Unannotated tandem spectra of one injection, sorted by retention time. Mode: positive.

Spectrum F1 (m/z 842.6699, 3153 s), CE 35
strong (>30%): 680.517
medium (5-30%): 662.430
weak (<5%): 311.896 605.005 612.157 644.728 659.347 663.386 702.842 711.434 722.211 752.314 788.557 795.492 799.085 806.937 823.715 824.691

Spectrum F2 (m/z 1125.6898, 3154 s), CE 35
strong (>30%): 1066.623 1067.652
medium (5-30%): 995.649 996.598 1065.875 1106.617 1107.609
weak (<5%): 864.493 865.580 882.568 899.599 949.453 950.739 994.747 1038.663 1039.647 1062.750 1063.731 1096.607 1097.704

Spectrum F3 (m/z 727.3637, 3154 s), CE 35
strong (>30%): 681.703
medium (5-30%): 334.188 352.342 375.307 390.974 469.984 473.523 487.282 503.559 565.645 585.707 612.473 614.311 615.326 641.515 663.255 664.698 683.871 698.017 708.527 709.630
weak (<5%): 413.254

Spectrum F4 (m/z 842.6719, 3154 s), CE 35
strong (>30%): 680.464
medium (5-30%): 662.462 810.220
weak (<5%): 432.060 478.564 520.557 543.236 563.514 584.706 649.530 755.739 807.386 824.494

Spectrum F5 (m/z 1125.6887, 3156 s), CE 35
strong (>30%): 1066.691 1067.626
medium (5-30%): 995.634 1065.977 1106.627 1107.644
weak (<5%): 864.524 865.548 899.603 949.624 996.655 1038.614 1039.662 1062.729 1063.850 1096.601 1097.603

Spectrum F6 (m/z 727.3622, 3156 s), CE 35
strong (>30%): 615.334 681.616 709.455
medium (5-30%): 371.047 387.172 414.168 445.314 469.995 484.692 485.378 536.405 597.734 599.891 609.304 642.318 649.409 663.305 668.443 670.557 690.667 695.421 708.420

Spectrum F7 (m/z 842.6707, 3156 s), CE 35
strong (>30%): 680.373
medium (5-30%): 662.594 824.352
weak (<5%): 337.364 436.500 553.488 644.554 696.877 704.175 717.223 809.897 825.173

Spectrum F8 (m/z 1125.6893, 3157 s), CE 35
strong (>30%): 1066.659 1067.616
medium (5-30%): 995.651 996.720 1065.993 1106.760 1107.694
weak (<5%): 864.549 865.599 882.493 899.513 900.583 949.545 994.717 1038.577 1039.734 1062.508 1063.661 1096.691 1097.732 1106.040

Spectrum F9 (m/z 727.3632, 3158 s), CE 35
strong (>30%): 681.786
medium (5-30%): 400.264 470.374 472.330 516.425 531.258 559.396 580.220 584.650 596.367 597.560 608.637 610.544 614.127 614.916 640.461 652.829 663.537 669.866 680.448 691.547 709.494

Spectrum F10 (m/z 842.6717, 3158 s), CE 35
strong (>30%): 680.415
medium (5-30%): 662.585 824.624
weak (<5%): 428.269 458.836 549.412 609.259 633.700 644.463 648.242 696.414 725.956 740.560 759.980 777.298 778.085 802.001 806.111 809.530 811.001 819.954

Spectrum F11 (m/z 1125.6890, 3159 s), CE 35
strong (>30%): 1066.586 1067.628
medium (5-30%): 995.606 996.696 1106.625 1107.635
weak (<5%): 864.516 865.552 882.375 899.579 950.631 1038.465 1039.612 1063.651 1068.549 1096.714 1097.756

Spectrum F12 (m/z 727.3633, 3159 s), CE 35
strong (>30%): 609.927 681.586
medium (5-30%): 247.006 251.238 407.329 462.717 470.449 483.243 517.422 579.371 593.555 602.281 614.549 615.305 640.310 655.284 663.189 664.490 669.807 680.343 697.359 708.996

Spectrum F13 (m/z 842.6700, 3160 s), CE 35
strong (>30%): 680.538
medium (5-30%): 662.457 824.426
weak (<5%): 396.340 581.564 589.862 649.825 651.068 679.891 689.635 696.136 703.060 713.943 725.441 741.794 742.630 789.018 796.384 797.595 806.561 819.335 825.198

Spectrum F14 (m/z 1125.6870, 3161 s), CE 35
strong (>30%): 1066.575 1067.626
medium (5-30%): 995.687 1106.603 1107.611
weak (<5%): 864.510 865.649 882.506 899.609 900.564 950.675 994.979 996.727 1038.643 1039.668 1062.585 1096.582 1097.831 1108.387

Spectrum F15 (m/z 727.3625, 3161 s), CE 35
strong (>30%): 615.383 681.447
medium (5-30%): 263.230 329.146 419.403 497.116 551.730 554.192 580.597 594.403 610.182 625.605 639.055 641.349 662.224 663.490 670.443 680.375 708.680 709.856 710.655 720.908

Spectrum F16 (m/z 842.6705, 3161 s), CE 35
strong (>30%): 680.493
medium (5-30%): 662.469
weak (<5%): 646.590 702.870 746.438 760.491 767.654 771.775 778.515 782.848 796.287 806.660 824.352 825.059 825.889

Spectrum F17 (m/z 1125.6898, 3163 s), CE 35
strong (>30%): 1066.626 1067.642
medium (5-30%): 995.654 996.651 1106.647 1107.724
weak (<5%): 864.572 865.548 899.539 900.503 949.668 950.579 994.775 1038.644 1039.694 1096.639 1097.735

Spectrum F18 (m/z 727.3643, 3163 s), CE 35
strong (>30%): 681.571 709.275
medium (5-30%): 237.121 335.416 372.290 413.234 445.391 457.235 467.159 487.350 585.386 601.425 610.405 612.178 614.409 628.991 640.526 663.515 669.698 682.271 707.418 708.559

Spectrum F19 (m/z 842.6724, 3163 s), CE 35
strong (>30%): 680.498
medium (5-30%): 662.540 824.636
weak (<5%): 555.536 588.779 612.169 633.337 644.778 646.687 703.983 728.124 780.584 806.490 810.589 811.989 814.831 825.593

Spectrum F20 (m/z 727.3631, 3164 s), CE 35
strong (>30%): 641.327 681.477 708.552 709.422
medium (5-30%): 245.198 413.264 485.740 536.382 580.710 592.401 599.415 608.434 609.409 610.388 612.377 614.878 663.446 664.353 672.891 677.506 682.103 698.658

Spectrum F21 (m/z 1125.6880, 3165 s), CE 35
strong (>30%): 1066.667 1067.651
medium (5-30%): 995.621 1065.990 1106.627 1107.626
weak (<5%): 864.561 865.537 899.588 949.550 994.655 996.651 1038.630 1039.668 1062.774 1063.640 1096.580 1097.682

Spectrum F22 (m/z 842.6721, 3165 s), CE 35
strong (>30%): 680.429
medium (5-30%): 662.821
weak (<5%): 495.491 522.294 613.615 662.213 678.225 681.484 685.743 714.405 716.524 745.504 748.335 776.900 778.157 796.976 803.286 806.855 818.423 822.809 824.004 824.858

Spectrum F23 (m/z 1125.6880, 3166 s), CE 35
strong (>30%): 1066.546 1067.619
medium (5-30%): 995.628 996.687 1106.643 1107.659
weak (<5%): 864.553 899.582 949.505 1038.630 1039.592 1062.730 1063.720 1068.491 1096.593 1097.768

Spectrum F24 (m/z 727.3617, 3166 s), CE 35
strong (>30%): 681.581
medium (5-30%): 293.008 366.384 383.039 414.480 499.541 509.027 529.576 613.531 614.501 615.608 623.893 633.856 663.574 664.532 676.767 680.496 691.163 699.272 699.903 705.137 709.376

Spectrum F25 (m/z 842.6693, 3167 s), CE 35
strong (>30%): 680.510
medium (5-30%): 662.223 824.376
weak (<5%): 627.562 655.480 662.859 671.764 688.746 783.306 806.454 810.583 819.613 825.465

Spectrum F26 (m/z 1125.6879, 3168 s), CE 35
strong (>30%): 1066.718 1067.629
medium (5-30%): 995.608 996.590 1066.052 1106.616 1107.691
weak (<5%): 864.662 865.636 899.616 900.626 949.624 950.641 1038.777 1039.660 1062.680 1063.646 1096.710 1097.702

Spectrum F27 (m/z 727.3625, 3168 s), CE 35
strong (>30%): 614.498 681.503
medium (5-30%): 285.282 305.714 385.459 410.417 434.417 475.265 488.284 529.213 537.528 579.471 580.422 622.583 628.457 635.633 641.399 656.323 663.387 691.807 708.181 709.545

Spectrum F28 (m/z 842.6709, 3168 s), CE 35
strong (>30%): 680.412
medium (5-30%): 662.601 824.126
weak (<5%): 454.555 561.424 562.126 563.391 565.048 617.737 644.520 681.294 819.184 823.065 824.841 832.808

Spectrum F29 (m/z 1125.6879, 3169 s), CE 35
strong (>30%): 1066.603 1067.612
medium (5-30%): 995.463 996.667 1106.655 1107.666
weak (<5%): 864.495 865.636 899.557 900.659 949.675 968.610 977.635 1038.685 1039.631 1062.669 1063.846 1068.618 1096.725 1097.740

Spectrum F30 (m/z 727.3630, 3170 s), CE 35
strong (>30%): 312.237 447.737 475.562 517.339 529.402 587.068 610.431 612.755 640.771 663.627 672.739 681.067 681.709 690.662 708.645
medium (5-30%): 385.220 558.682 565.293 597.160 608.984 619.430 684.499

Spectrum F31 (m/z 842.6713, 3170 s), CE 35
strong (>30%): 680.516
medium (5-30%): 662.559 824.497
weak (<5%): 345.333 463.142 549.180 578.608 725.361 733.549 739.935 748.637 767.415 788.494 810.268 811.581 819.411 826.609

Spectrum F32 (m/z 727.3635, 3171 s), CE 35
strong (>30%): 615.496 681.619 709.580
medium (5-30%): 277.155 285.254 381.360 391.405 395.165 444.409 461.679 472.382 541.402 545.644 551.469 598.411 601.001 633.508 640.574 641.591 663.979 671.307 708.291

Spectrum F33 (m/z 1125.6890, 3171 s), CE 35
strong (>30%): 1066.642 1067.637
medium (5-30%): 996.728 1106.611 1107.623
weak (<5%): 864.714 865.542 882.535 900.599 949.729 950.695 994.962 995.707 1038.755 1039.666 1063.792 1065.506 1068.658 1096.641 1097.646 1105.975

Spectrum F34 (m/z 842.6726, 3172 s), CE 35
strong (>30%): 680.497
medium (5-30%): 662.666 824.523
weak (<5%): 328.974 381.962 463.437 503.397 533.413 534.459 542.263 597.411 609.011 661.950 679.683 698.186 716.372 752.187 753.025 770.435 777.803 818.303 825.540

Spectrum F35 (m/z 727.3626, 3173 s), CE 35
strong (>30%): 681.473 708.679
medium (5-30%): 305.064 355.110 367.245 429.281 435.091 437.424 453.739 485.213 523.310 530.485 531.454 545.345 593.161 609.660 614.631 624.268 663.601 679.322 709.387 710.363

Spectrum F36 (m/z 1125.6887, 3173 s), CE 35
strong (>30%): 1066.625 1067.639
medium (5-30%): 995.598 1106.659 1107.671
weak (<5%): 864.522 865.628 899.448 949.643 994.718 996.580 1038.765 1039.666 1062.757 1096.645 1097.693 1106.032

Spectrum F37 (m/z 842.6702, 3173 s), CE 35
strong (>30%): 680.417
medium (5-30%): 662.496 824.416
weak (<5%): 355.241 520.187 529.131 530.306 533.678 587.414 625.083 626.498 644.604 746.009 768.271 792.703 797.628 811.426 815.390 834.109

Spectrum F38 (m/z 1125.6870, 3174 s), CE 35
strong (>30%): 1066.642 1067.604
medium (5-30%): 995.567 996.583 1065.847 1106.670 1107.655
weak (<5%): 864.479 865.577 899.456 900.581 950.620 994.679 1038.664 1039.627 1062.721 1063.624 1096.616 1097.695

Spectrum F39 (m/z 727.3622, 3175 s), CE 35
strong (>30%): 609.376 681.636
medium (5-30%): 233.176 347.185 349.223 429.160 430.382 457.125 481.331 486.333 514.119 527.646 529.062 535.303 546.393 591.443 615.282 625.190 626.787 663.475 709.486 711.493

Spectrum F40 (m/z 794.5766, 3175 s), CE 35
strong (>30%): 615.560
medium (5-30%): 553.746 597.478 681.416 682.449 736.470 759.160 776.702
weak (<5%): 283.053 298.978 322.268 335.408 337.265 473.654 495.578 593.472 600.634 611.362 632.611 645.135 683.571 777.398

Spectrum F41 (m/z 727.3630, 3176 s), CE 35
strong (>30%): 681.592
medium (5-30%): 215.174 265.207 303.250 312.962 346.993 373.104 387.350 415.445 449.230 456.445 610.535 612.715 613.840 615.354 641.386 653.451 659.168 663.452 695.180 708.347 709.671

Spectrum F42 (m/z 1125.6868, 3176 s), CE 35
strong (>30%): 1066.713 1067.611
medium (5-30%): 995.596 996.573 1066.081 1106.688 1107.676
weak (<5%): 864.576 865.502 899.538 900.486 949.703 950.628 994.758 1038.576 1039.617 1062.730 1063.821 1068.544 1096.642 1097.786

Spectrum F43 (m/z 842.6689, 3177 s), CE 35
strong (>30%): 680.427
medium (5-30%): 662.675 824.681
weak (<5%): 335.269 406.730 539.540 549.308 572.593 586.227 616.171 638.553 661.939 670.575 690.415 699.685 702.980 748.164 752.037 806.771 810.161 822.862 823.638

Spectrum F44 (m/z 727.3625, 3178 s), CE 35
strong (>30%): 640.970 681.254 681.961 708.614
medium (5-30%): 312.315 352.396 375.278 429.126 456.956 508.533 515.542 523.306 554.547 601.640 610.474 614.693 645.117 662.608 669.325 690.858 709.375 710.070

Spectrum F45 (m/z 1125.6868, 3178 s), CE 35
strong (>30%): 1066.725 1067.624
medium (5-30%): 995.615 1066.026 1106.616 1107.661
weak (<5%): 864.520 899.503 900.482 949.883 994.701 996.598 1038.604 1039.734 1062.668 1096.590 1097.787

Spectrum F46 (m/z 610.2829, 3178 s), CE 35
strong (>30%): 397.252 448.276 549.314
medium (5-30%): 195.116 236.184 365.208 366.296 368.145 398.300 436.142 449.262 548.476 550.344 577.311 578.399
weak (<5%): 224.246 348.197 369.240 434.217 437.227 591.302 592.334

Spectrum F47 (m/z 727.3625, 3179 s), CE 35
strong (>30%): 681.529
medium (5-30%): 383.358 415.047 446.404 471.405 498.571 514.776 519.330 523.232 527.279 565.663 580.360 595.305 596.379 612.302 614.649 615.539 662.578 667.491 708.446 709.333 712.202

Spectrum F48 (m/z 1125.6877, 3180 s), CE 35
strong (>30%): 1066.801 1067.676 1107.669
medium (5-30%): 996.643 1065.905 1106.672
weak (<5%): 864.756 865.547 883.568 899.407 900.581 950.609 994.844 995.680 1038.785 1039.676 1063.697 1068.573 1096.648 1097.731 1105.990

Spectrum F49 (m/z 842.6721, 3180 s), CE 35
strong (>30%): 680.455
medium (5-30%): 662.510
weak (<5%): 562.608 590.392 644.464 709.161 711.577 725.247 746.525 796.364 802.824 806.633 811.075 814.566 824.129 824.923 826.158

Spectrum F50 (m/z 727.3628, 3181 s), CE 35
strong (>30%): 640.243 681.559 709.667
medium (5-30%): 210.153 259.244 385.361 428.946 477.288 489.573 531.370 591.250 597.412 610.368 613.382 614.593 618.975 629.771 634.313 663.347 692.994 708.749 719.224

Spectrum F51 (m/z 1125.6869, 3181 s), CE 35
strong (>30%): 1066.621 1067.635
medium (5-30%): 995.590 996.728 1065.867 1106.620 1107.648
weak (<5%): 864.516 865.559 899.497 900.530 950.507 1038.801 1039.715 1063.740 1096.707 1097.664

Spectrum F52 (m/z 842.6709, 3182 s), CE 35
strong (>30%): 680.425
medium (5-30%): 662.482 824.285
weak (<5%): 334.408 378.239 514.330 593.149 605.279 628.887 645.261 658.713 678.864 681.527 697.114 712.360 781.273 797.386 806.609 825.449 832.904

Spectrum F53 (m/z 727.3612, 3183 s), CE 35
strong (>30%): 614.669 615.516 655.626 663.665 681.526 708.364
medium (5-30%): 327.262 375.179 443.212 470.113 473.722 497.362 515.965 527.420 531.352 536.532 559.519 600.349 609.532 612.492 667.209 709.336

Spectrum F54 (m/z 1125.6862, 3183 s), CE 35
strong (>30%): 1066.698 1067.644
medium (5-30%): 995.674 1065.950 1106.624 1107.645
weak (<5%): 864.493 865.586 899.590 949.679 996.649 1038.734 1039.709 1062.661 1063.720 1096.621 1097.742

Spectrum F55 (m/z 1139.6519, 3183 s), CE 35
strong (>30%): 1081.605 1121.588
medium (5-30%): 1010.431 1080.952
weak (<5%): 879.636 914.528 1053.601 1082.519 1111.539

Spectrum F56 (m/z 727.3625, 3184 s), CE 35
strong (>30%): 681.579
medium (5-30%): 257.104 370.792 375.097 445.330 453.346 457.360 472.576 480.404 494.663 512.378 516.584 519.759 533.429 537.518 597.421 598.169 610.336 640.599 708.414 709.316 709.940

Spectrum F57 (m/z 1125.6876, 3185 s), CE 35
strong (>30%): 1066.590 1067.654
medium (5-30%): 995.609 996.621 1106.594 1107.697
weak (<5%): 864.537 865.556 882.463 899.589 949.516 1038.718 1039.667 1062.626 1063.685 1096.584 1097.677

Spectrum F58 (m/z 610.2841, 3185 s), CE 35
strong (>30%): 397.300 448.211
medium (5-30%): 195.147 236.211 365.226 368.215 398.285 436.187 449.237 549.362 577.290 578.263
weak (<5%): 174.164 192.175 366.334 369.256 434.211 437.284 548.342 550.477 591.287 592.251

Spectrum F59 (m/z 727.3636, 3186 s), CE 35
strong (>30%): 547.668 609.236 610.469 615.654 681.457 708.613
medium (5-30%): 233.984 237.024 245.142 300.880 351.995 367.142 392.175 509.388 524.649 611.940 613.169 664.668 680.670 695.764 709.535
weak (<5%): 690.279

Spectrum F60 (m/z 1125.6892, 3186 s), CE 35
strong (>30%): 1066.658 1067.647
medium (5-30%): 995.712 1065.991 1106.607 1107.678
weak (<5%): 864.569 865.559 899.548 949.641 994.516 996.692 1038.637 1039.711 1062.646 1063.707 1096.640 1097.637

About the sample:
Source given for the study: Brassica oleracea var. capitata
Instrument: LTQ-FT (Thermo Fisher Scientific)
Run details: tissue: leaf; cultivar: YR Tenkuu; organism: Brassica oleracea var. capitata
Study: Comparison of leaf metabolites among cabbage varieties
